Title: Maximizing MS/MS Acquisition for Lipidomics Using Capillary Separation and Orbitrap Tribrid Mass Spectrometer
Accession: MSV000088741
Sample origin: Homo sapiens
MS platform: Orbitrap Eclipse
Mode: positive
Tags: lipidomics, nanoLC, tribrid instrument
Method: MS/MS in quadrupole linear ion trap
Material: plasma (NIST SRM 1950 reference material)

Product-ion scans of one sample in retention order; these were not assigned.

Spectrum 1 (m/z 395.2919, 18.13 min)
56.9421:21 69.0520:70 71.0410:12 80.9941:21 83.0330:46 85.1171:17 95.1131:47 109.1350:58 121.0581:16 123.1350:44 125.0991:19 137.0820:23 149.0470:15 151.1740:27 165.1370:13 191.1940:14 339.2250:100 377.3130:14

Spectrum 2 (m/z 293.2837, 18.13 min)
56.9981:36 68.9981:17 71.0940:14 81.0800:14 83.0501:13 85.0831:10 95.0721:20 97.0431:12 101.1050:50 111.1170:11 123.0301:100 125.1261:11 135.0681:12 149.0380:27 153.0080:13 181.1590:15 197.0700:17 237.1391:12

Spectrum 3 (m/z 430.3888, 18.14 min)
55.9441:5 56.8931:8 61.0110:4 69.0270:4 71.0381:4 74.0630:100 82.9700:9 111.0671:8 121.0280:3 123.1070:4 125.1180:5 203.0980:3 216.1570:11 265.1820:5 311.3481:3 359.9890:8 413.3680:5 430.3830:9

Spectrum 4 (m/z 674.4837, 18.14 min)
83.0860:14 95.0131:6 111.0390:7 125.0980:15 156.9020:6 157.2030:6 171.2081:11 175.1011:13 184.0130:44 189.0180:13 213.1321:49 227.1410:62 255.0170:7 383.1541:100 401.1920:64 469.3330:42 483.3550:57 639.5230:66

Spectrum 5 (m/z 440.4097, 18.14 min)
56.9500:7 61.9490:4 67.0070:13 67.9370:5 80.9870:9 97.0990:7 123.1260:9 126.1150:8 184.0601:6 202.1480:7 283.2040:24 299.1370:4 300.2610:26 340.4090:100 370.8330:4 380.3990:12 404.3941:6 405.3230:5

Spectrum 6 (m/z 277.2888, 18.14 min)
56.9900:62 59.9470:18 66.9920:37 69.0021:19 81.0930:58 95.0910:75 96.0540:43 108.9990:100 110.0290:53 123.0870:33 137.0671:18 138.0060:21 148.1190:21 151.0410:27 151.9990:30 165.9720:19 222.1551:52 236.1391:52

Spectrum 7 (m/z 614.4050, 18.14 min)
71.0410:4 81.0670:5 85.1050:3 89.0770:12 95.0790:8 119.0870:100 129.0910:5 133.1340:11 177.0400:4 355.1660:11 357.9841:4 358.9040:4 415.4370:5 439.4160:20 453.2791:4 467.3501:11 597.4041:6 614.4061:18

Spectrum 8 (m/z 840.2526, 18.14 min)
86.0510:9 184.0630:56 263.1581:100 277.1741:36 319.1530:17 384.9320:12 404.6760:9 479.3480:10 481.9710:12 526.4550:12 571.9940:9 597.3580:14 729.5250:9 768.4120:21 780.4230:10 794.5190:10 823.3160:9 826.4560:16

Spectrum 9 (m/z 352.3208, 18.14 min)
54.9160:6 56.9960:6 68.9950:3 71.0030:3 81.0650:5 85.0530:3 95.0490:5 97.0050:3 98.9790:100 101.0031:4 109.1080:4 111.0841:3 121.0751:3 123.0930:4 144.9130:2 282.0410:4 334.1480:3 337.2321:15

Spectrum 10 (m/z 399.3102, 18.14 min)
57.0301:8 68.9690:21 71.0380:33 81.0280:9 83.0480:17 85.0640:19 95.0431:10 101.0620:20 129.0390:19 143.0331:10 147.0681:20 156.8591:100 175.0570:8 199.0910:43 213.1301:11 265.1880:7 299.2870:15 339.2520:9

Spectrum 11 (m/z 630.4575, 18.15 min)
95.0290:17 133.0700:14 184.1150:23 185.0491:34 213.0460:39 227.0291:43 313.2830:37 339.1700:22 355.1721:23 357.1220:91 425.4040:30 439.2180:20 441.3331:17 453.4550:19 455.4450:27 467.3250:100 483.4240:35 595.5831:54

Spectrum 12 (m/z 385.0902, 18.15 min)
56.9320:5 73.0620:17 91.0670:15 99.0611:16 102.0610:8 123.1000:5 149.0170:19 167.0940:18 221.1080:42 225.0450:100 227.1260:17 239.0470:41 272.9600:4 295.1150:15 299.0140:21 329.1720:8 356.8210:43 367.3481:7

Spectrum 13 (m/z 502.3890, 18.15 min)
71.0330:24 88.0650:90 89.0040:57 121.1580:26 133.0041:33 159.0450:38 164.9701:25 243.1410:17 247.2360:31 291.2590:30 308.2960:52 337.2650:100 355.1440:20 359.1550:53 382.3400:22 401.2070:23 446.1871:18 467.4011:29

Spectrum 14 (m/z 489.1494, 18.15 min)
95.0270:28 104.9911:100 122.9481:66 215.0981:37 216.1710:40 313.3020:31 314.2340:71 348.3571:19 359.2070:16 376.9880:15 400.9351:18 411.1031:78 418.7710:29 419.1371:24 433.1650:26 453.3811:15 454.3450:86 471.4330:26

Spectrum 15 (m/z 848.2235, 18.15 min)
83.0510:3 95.0531:11 98.0680:8 109.0160:6 126.0350:8 135.0901:7 140.0840:15 154.0780:18 168.0450:12 182.0591:4 184.1711:8 207.1161:3 224.1890:100 226.2090:52 234.1261:20 252.1710:13 270.1581:61 270.7970:3

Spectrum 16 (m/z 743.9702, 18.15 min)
266.2740:13 356.9280:12 400.9101:18 412.6830:47 427.4410:21 427.8410:32 454.8090:37 469.5321:17 469.9740:18 483.7910:16 496.8661:50 511.7780:100 526.0030:35 538.9250:85 578.6920:25 614.1850:31 620.5161:11 620.9600:86

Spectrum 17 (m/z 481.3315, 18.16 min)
56.9951:31 253.0360:15 257.0771:24 295.1160:47 309.1860:39 313.2570:14 337.1950:21 351.1421:62 365.2141:31 367.3010:14 369.2810:16 379.4011:55 407.3120:26 411.2990:11 421.3200:100 425.3610:36 435.3650:18 453.4120:21

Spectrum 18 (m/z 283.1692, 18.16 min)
54.9280:21 55.9391:5 56.9270:13 68.9660:11 71.0850:7 84.0750:5 85.0430:4 88.0800:53 89.0311:22 94.9850:7 111.1531:4 123.1060:4 133.0030:38 134.0110:26 142.0400:100 143.0430:98 228.1251:4 266.1000:4

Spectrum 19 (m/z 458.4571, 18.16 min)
102.1401:3 127.1021:3 181.0170:3 345.2180:5 346.1610:12 401.2940:16 402.2570:100

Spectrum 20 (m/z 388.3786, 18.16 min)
56.9620:36 71.0201:27 83.0641:10 101.0760:21 109.1341:11 111.1470:66 123.0710:11 129.0290:100 146.9971:55 151.1380:16 167.1200:11 195.1430:42 196.0730:36 226.8940:10 228.0840:11 285.0380:14 355.1250:10 370.2331:10

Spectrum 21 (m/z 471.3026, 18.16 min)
68.9830:2 94.9380:5 104.9181:4 109.1241:3 133.0180:3 137.0251:2 184.1261:3 215.1760:3 271.0791:2 303.1560:2 313.3350:2 331.1680:2 359.1670:25 371.1720:4 397.1111:3 415.2111:100 435.2881:2 453.3000:14

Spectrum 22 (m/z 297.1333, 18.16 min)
55.0031:68 56.9390:77 69.0601:100 71.0670:43 81.0340:43 83.0441:71 85.0830:23 91.1020:35 93.1290:20 97.0591:80 109.1240:20 121.1330:25 133.0630:34 135.0520:27 225.0810:37 227.0571:97 279.2340:43 283.0130:33

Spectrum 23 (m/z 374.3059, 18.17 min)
56.9991:46 60.9300:41 69.0930:54 71.0800:33 73.0131:26 83.0950:61 97.1200:100 109.0800:33 111.0770:60 123.1540:26 135.0750:30 202.0850:29 213.1431:81 247.2290:65 265.2160:96 288.1441:30 339.2710:68 356.2610:25

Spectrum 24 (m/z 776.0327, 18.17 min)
142.0820:100 358.8370:29 429.0031:39 469.7320:22 470.4890:26 470.9080:41 512.6251:21 512.9780:45 516.5700:24 525.8751:25 527.7760:26 544.8160:23 545.2021:20 581.0970:68 607.9481:39 717.8080:37 718.1320:45 760.1910:30

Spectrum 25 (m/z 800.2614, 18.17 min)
81.0350:14 109.1180:17 123.1150:18 126.9830:15 140.1320:14 155.1250:14 184.0560:43 196.1801:17 261.1340:36 278.1760:46 279.2350:21 294.3470:54 304.3230:61 322.2841:100 351.2950:17 383.7400:24 765.3060:13 782.2161:16

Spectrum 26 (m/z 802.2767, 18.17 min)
81.0600:6 82.0780:8 83.0540:6 95.0861:6 141.1380:8 168.0960:8 184.1130:8 212.1611:8 238.2280:9 240.1371:6 262.2370:6 263.1760:7 268.2501:8 280.2981:100 281.2330:8 288.1860:8 306.2570:52 324.2500:33

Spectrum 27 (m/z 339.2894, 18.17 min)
54.9141:15 56.9161:40 67.0250:8 69.0671:37 81.0551:18 83.0820:40 85.0981:17 95.0321:21 97.0841:47 109.0740:15 111.1420:19 121.1290:17 133.0960:52 135.0540:10 149.0750:8 175.0551:8 227.1230:10 283.1300:100

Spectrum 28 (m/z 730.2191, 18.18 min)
81.0920:5 83.0630:9 85.0041:3 95.1050:9 97.0701:9 109.1190:10 121.1400:9 135.0901:7 149.1210:3 184.0410:13 191.1940:3 209.1640:10 234.2230:6 252.2180:100 475.8170:5 476.1530:3 519.8820:8 547.4080:4

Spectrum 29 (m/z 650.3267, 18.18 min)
71.0881:2 159.0360:5 184.0730:8 314.3410:45 315.3260:100 591.3400:3

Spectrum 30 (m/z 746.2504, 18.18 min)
68.9940:8 80.8881:14 83.0311:22 95.0670:19 96.0631:11 96.9490:6 109.0490:14 110.1200:14 123.0980:13 137.1281:8 184.1290:31 185.0801:8 265.1220:6 268.2560:8 269.1740:9 282.1610:53 283.2570:100 284.7300:6

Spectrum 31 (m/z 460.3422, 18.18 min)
73.0920:7 149.0251:11 151.1280:8 167.0970:9 195.1230:76 225.0710:10 226.0901:9 240.0121:7 299.9590:7 331.2031:56 347.2600:9 348.2050:8 387.2791:68 402.3410:6 403.2150:42 404.2111:100 425.3350:7 443.2810:12

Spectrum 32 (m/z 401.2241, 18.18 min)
57.0350:3 289.1811:18 345.2080:100

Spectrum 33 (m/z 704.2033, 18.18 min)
81.0720:3 86.0630:4 95.1261:5 109.0371:3 183.2270:8 184.1111:100 185.0101:20 209.2050:2 226.1360:4 227.2060:6 479.3921:3

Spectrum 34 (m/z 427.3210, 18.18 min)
57.0131:10 71.0250:14 81.0640:3 97.1001:3 121.1610:12 139.1680:30 149.0540:3 157.1340:2 167.0610:2 185.1060:26 203.0240:100 239.1330:3

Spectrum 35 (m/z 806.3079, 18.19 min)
80.9960:25 82.9780:26 95.0520:22 97.0990:10 111.0761:19 123.1350:13 126.0761:9 151.1051:8 184.0960:100 210.1451:14 266.2780:24 292.2910:43 294.1240:12 310.2331:30 489.9530:33 533.8880:22 770.3710:18 788.3550:46

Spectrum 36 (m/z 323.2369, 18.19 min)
56.9320:64 66.9930:20 69.0350:44 71.0630:34 81.0780:53 83.0441:42 85.0250:32 94.9850:58 96.9930:29 99.0740:38 123.0980:73 133.1060:32 135.0860:22 137.1291:20 213.0390:27 239.0690:19 267.1930:61 305.2800:100

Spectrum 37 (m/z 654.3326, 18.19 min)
184.0440:3 336.9130:4 393.0861:3 401.1990:3 468.8880:3 494.4410:3 511.6770:2 525.3400:22 553.9700:4 581.2560:100 583.5591:3 601.6520:3 636.4470:2 637.3580:74

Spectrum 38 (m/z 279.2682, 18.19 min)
55.0121:8 57.0251:19 68.9691:11 71.0340:4 81.0480:3 85.0870:2 95.0441:3 97.0600:10 109.0150:2 111.1400:5 148.9901:100

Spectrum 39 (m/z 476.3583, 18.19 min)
73.0281:15 117.1211:17 149.0681:58 167.0060:42 221.0450:86 225.0600:75 227.0300:13 238.9610:100 281.0320:20 295.1090:71 299.0561:89 313.1111:13 339.2931:13 369.1111:73 381.3460:74 402.2910:11 403.2900:32 459.2850:19

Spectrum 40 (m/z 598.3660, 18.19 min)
142.1090:5 340.3550:5 345.0750:4 401.1981:100 457.3080:61

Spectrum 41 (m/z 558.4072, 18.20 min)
85.0450:19 85.9790:8 100.1400:9 104.0900:20 123.0920:6 202.0000:12 285.1100:9 340.3520:6 384.7050:5 401.3250:93 411.2591:8 425.5230:8 453.8021:9 457.3281:100 485.3870:11 499.3380:35 499.7551:5 540.4291:10

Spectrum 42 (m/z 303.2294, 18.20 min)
56.9690:54 69.0571:25 81.0930:29 95.0721:59 99.0820:100 99.9230:45 107.0080:27 109.1040:26 121.0850:26 123.0170:39 133.1000:24 135.1191:41 149.1061:26 159.0240:29 177.0821:31 257.0940:62 275.2860:31 285.3311:74

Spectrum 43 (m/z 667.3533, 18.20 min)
102.0520:14 184.0340:18 210.1011:10 213.0161:7 284.1291:7 285.2150:12 314.2701:49 315.2791:100 315.7740:12 335.1601:6 441.3371:6 485.2301:6 544.4280:6 570.5680:21 573.3910:7 615.5190:10 650.4800:12 651.4041:43

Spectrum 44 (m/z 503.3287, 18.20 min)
121.0031:2 148.9541:3 165.0550:3 166.9791:3 299.0300:6 299.3550:4 317.0871:2 335.3110:7 345.0201:3 347.2770:3 354.4081:55 391.2350:100 401.2230:3 402.1761:7 414.9030:3 447.3491:86 458.3140:8 485.4240:4

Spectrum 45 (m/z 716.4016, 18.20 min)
68.9250:3 91.0720:3 95.0610:4 110.9840:4 119.0960:100 129.0740:4 133.0370:9 176.9900:3 184.0710:19 236.9380:2 238.2210:9 251.1320:2 271.0231:8 303.1840:9 417.4351:4 489.9420:3 578.7801:3 699.4401:3

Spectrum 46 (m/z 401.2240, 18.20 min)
55.0591:2 56.9961:4 73.0641:3 91.0291:2 99.0490:50 148.9590:5 166.9921:5 221.1240:15 225.0320:29 227.0441:4 239.0961:17 289.1850:7 290.1390:16 295.1291:16 299.0530:8 313.1400:8 345.1930:18 346.1891:100

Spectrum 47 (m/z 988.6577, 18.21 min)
101.0611:9 104.0670:8 111.0970:11 183.1170:15 191.1530:8 201.0490:46 239.1200:7 313.1960:100 313.6591:10 400.9220:9 401.3241:73 421.1880:7 457.1250:8 461.2380:9 513.3351:45 549.5150:7 601.3760:17 801.1711:7

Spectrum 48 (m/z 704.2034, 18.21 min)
137.0660:3 175.0670:3 184.1131:100 185.1090:12 210.2130:4 223.1550:3 228.1990:4 266.9610:3 450.0030:5 489.9861:8 490.4870:7 524.3470:3 539.8690:5 599.2220:3 644.2580:3 660.0940:4 664.0770:3 688.1921:9

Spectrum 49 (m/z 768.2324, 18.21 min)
68.9921:16 81.0641:48 90.8720:27 109.0571:34 123.1450:42 184.1020:100 268.1740:21 309.2910:18 325.0261:21 367.1851:27 419.0760:24 486.0521:51 517.4110:16 526.2950:16 567.8860:24 647.1190:16 704.2450:17 747.6090:21

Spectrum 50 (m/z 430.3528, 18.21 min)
56.9350:31 69.0850:19 73.0140:19 74.0570:61 75.0630:18 81.0630:18 91.0181:20 95.0211:18 121.1290:21 123.0920:26 131.1051:32 135.0560:27 149.0871:31 216.1410:100 265.2031:45 359.8750:60 360.2281:29 413.3670:32

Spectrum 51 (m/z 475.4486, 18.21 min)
108.9900:2 123.0750:3 250.9571:3 307.2100:12 325.1860:2 326.2860:9 328.1701:5 363.2150:32 401.2540:23 402.2411:100 402.8040:2 419.1300:5 419.4300:4 439.4200:3 440.3720:9 457.3990:6 457.9660:4 458.3140:52

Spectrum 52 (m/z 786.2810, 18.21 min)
71.0380:5 81.0230:28 83.0570:7 95.0991:33 97.0441:5 112.0260:5 121.0770:5 123.0970:14 126.0780:5 134.9821:5 141.0610:14 168.1091:24 184.0430:55 208.1510:5 234.2070:6 264.2790:16 290.2110:46 308.3250:100

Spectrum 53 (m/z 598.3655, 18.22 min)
102.1320:8 123.0611:5 142.0170:7 163.0670:6 184.1040:14 216.2020:7 298.2270:10 301.1211:7 340.3330:6 401.1420:34 402.2050:100 457.3181:19 457.9201:6 458.3410:69 539.3151:6 543.2441:13 581.3260:6 581.6420:6

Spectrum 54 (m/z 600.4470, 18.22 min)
66.9711:7 70.9960:4 81.0930:3 85.1180:6 88.9970:4 95.0590:17 97.1190:4 113.0580:7 133.1650:4 141.1340:5 299.1841:3 314.2940:67 327.1671:37 340.2050:5 402.0430:3 402.4110:3 425.3210:81 453.3711:100

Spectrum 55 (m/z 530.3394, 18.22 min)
59.9920:3 86.0740:6 104.1040:72 105.1301:21 184.0421:100 185.0760:27 258.1480:2 341.3250:5 347.3240:3 355.3290:8 369.3730:7 401.2461:41 457.3581:26 474.2801:5 512.4440:22

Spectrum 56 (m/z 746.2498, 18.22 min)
83.0440:6 97.1360:6 97.9930:7 126.0681:8 168.1741:11 177.0470:5 184.0410:15 224.2150:4 252.1440:6 266.2860:100 270.1121:5 475.8381:12 476.1800:7 519.9431:11 565.5200:4 624.6710:4 705.5460:5 730.6910:5

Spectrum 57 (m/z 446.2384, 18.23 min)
73.0140:27 91.0330:16 99.0610:68 119.0580:9 123.0970:15 149.0620:17 167.0480:16 168.0760:14 185.0470:12 202.1040:11 203.0990:37 204.1690:20 205.0960:14 284.7310:9 335.1380:10 341.9271:21 358.9580:29 359.9500:100

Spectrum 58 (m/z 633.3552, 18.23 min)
83.0090:7 99.0120:19 123.1150:5 159.0480:100 184.0331:8 202.0480:7 216.0520:4 230.9571:5 313.2541:4 336.7410:4 405.1901:4 461.2430:9 467.1021:6 509.1310:4 533.3840:5 550.7581:5 597.4930:8 615.4430:10

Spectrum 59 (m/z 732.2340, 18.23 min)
69.0081:19 81.0090:22 83.0340:13 95.0170:46 123.1210:23 132.9970:13 184.1100:100 203.1830:12 210.0890:28 211.0330:9 224.0780:14 226.2761:13 245.1311:9 254.1821:79 268.0701:11 401.0730:9 525.1370:11 647.3670:12

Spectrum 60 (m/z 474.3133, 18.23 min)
67.0600:3 83.0691:3 95.0870:4 112.9900:4 119.0451:4 187.0820:5 197.1100:3 245.0530:4 324.3101:4 325.3730:25 327.3330:18 345.0610:3 362.0810:7 397.3180:3 401.2040:100 418.1840:4 439.3820:28 457.2840:57

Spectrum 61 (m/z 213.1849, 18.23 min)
55.0840:15 56.9390:100 66.9160:5 69.1001:55 83.0070:9 93.0300:6 95.0650:9 97.1131:6 99.1290:13 109.0550:8 111.1260:7 129.1360:7 131.0401:6 143.1640:10 145.0670:6 157.0690:11 171.0860:8 195.0171:6

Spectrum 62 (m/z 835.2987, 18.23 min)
81.0290:23 83.0200:10 95.0591:23 99.0940:59 123.1180:26 184.2240:19 239.8991:8 241.1861:100 279.2771:13 308.2961:7 355.9171:11 357.0630:17 448.4650:7 479.1651:22 479.9160:11 484.4261:9 552.9360:8 563.6620:14

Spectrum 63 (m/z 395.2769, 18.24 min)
56.9680:14 68.9621:19 71.0850:7 81.0871:6 83.0720:15 85.0300:6 95.1340:14 97.0870:17 109.1050:24 121.1110:10 137.0740:8 149.0410:7 151.1090:11 227.0330:11 283.1640:26 339.3130:100 362.0891:10 377.2340:10

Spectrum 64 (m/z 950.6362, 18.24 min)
85.0670:15 184.0851:12 219.2460:12 221.1210:31 259.1241:33 277.2671:7 395.1351:13 415.2870:26 471.2521:18 527.2740:14 543.2630:100 599.2610:37 599.6700:7 691.3801:52 691.7891:7 709.3740:33 747.4000:39 803.5690:13

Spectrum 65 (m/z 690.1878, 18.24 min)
66.8971:16 69.0521:11 81.0790:22 83.0130:11 95.0400:85 100.1210:4 109.1081:34 112.0560:8 149.0091:3 166.0040:6 168.1970:4 177.0790:4 184.0760:44 194.1431:49 212.1260:100 230.1520:17 592.4690:4 672.4200:4

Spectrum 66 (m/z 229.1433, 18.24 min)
55.0170:8 55.9850:2 56.9890:2 69.0201:13 72.9920:2 83.0730:4 85.0030:2 88.0120:5 95.0950:3 100.0110:100 105.0410:3 108.0690:7 109.1480:3 114.0940:10 115.0580:6 142.0320:2 145.1680:2 150.9911:4

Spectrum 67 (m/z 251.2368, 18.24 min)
57.0780:17 58.8911:100 81.1040:6 93.0580:5 95.0630:20 97.0460:8 98.9900:24 105.0950:4 109.0730:5 120.0700:8 121.0000:5 125.0311:4 135.0400:6 149.0630:26 153.0880:12 191.0620:6 209.1570:6 233.0450:16

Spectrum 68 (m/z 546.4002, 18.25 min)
71.0790:3 89.1170:6 104.0770:84 133.0181:4 146.9260:7 159.0200:27 184.0630:38 247.1040:6 258.0210:3 341.2560:6 399.2671:13 403.2151:3 409.3930:25 427.3200:11 427.7031:4 487.2830:100 528.4310:9 529.2610:3

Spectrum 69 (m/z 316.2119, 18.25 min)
54.9521:12 56.9950:21 71.0380:10 81.0460:16 83.0760:8 85.0850:14 95.0700:11 121.0950:7 123.1330:25 139.0801:13 148.9570:11 159.0020:20 160.1951:7 176.0370:29 204.0110:11 216.1530:100 227.0600:15 260.0550:18

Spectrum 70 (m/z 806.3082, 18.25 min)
86.0411:8 111.1490:6 124.0530:9 184.0510:100 185.0781:9 332.3081:5 401.4600:5 467.6570:8 537.2111:6 602.4440:5 604.2761:9 606.8201:5 617.2350:7 624.4470:9 645.2330:6 748.5140:10 771.3300:7 789.3550:21

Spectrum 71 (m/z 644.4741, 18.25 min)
89.0291:27 132.9630:17 156.9070:25 175.0720:20 184.0001:34 213.1510:72 241.0761:26 353.0981:47 371.2041:18 425.1271:33 453.3571:56 469.4150:100 487.4080:18 492.7740:12 497.5201:24 549.4120:12 609.0330:15 609.3820:90

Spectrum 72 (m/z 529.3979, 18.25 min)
86.0710:5 104.1001:74 184.0430:100 258.1200:3 346.3490:3 511.3770:20

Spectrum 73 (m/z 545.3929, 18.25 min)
80.9950:7 85.9950:11 88.0530:15 104.0780:76 105.0920:13 137.1540:6 184.0840:100 185.1281:22 201.9611:8 285.2430:6 307.0860:6 354.2310:11 441.0051:6 485.3351:9 486.1601:21 489.4821:6 509.4191:11 527.4520:36

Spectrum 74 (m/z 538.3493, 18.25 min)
73.0600:14 104.0630:76 149.0341:12 184.1780:100 222.9530:12 239.0741:9 281.0161:18 283.1141:12 298.9700:59 299.8070:23 300.2371:18 301.0301:57 338.3311:9 346.8620:16 417.0331:33 478.3760:16 503.4220:8 520.3391:26
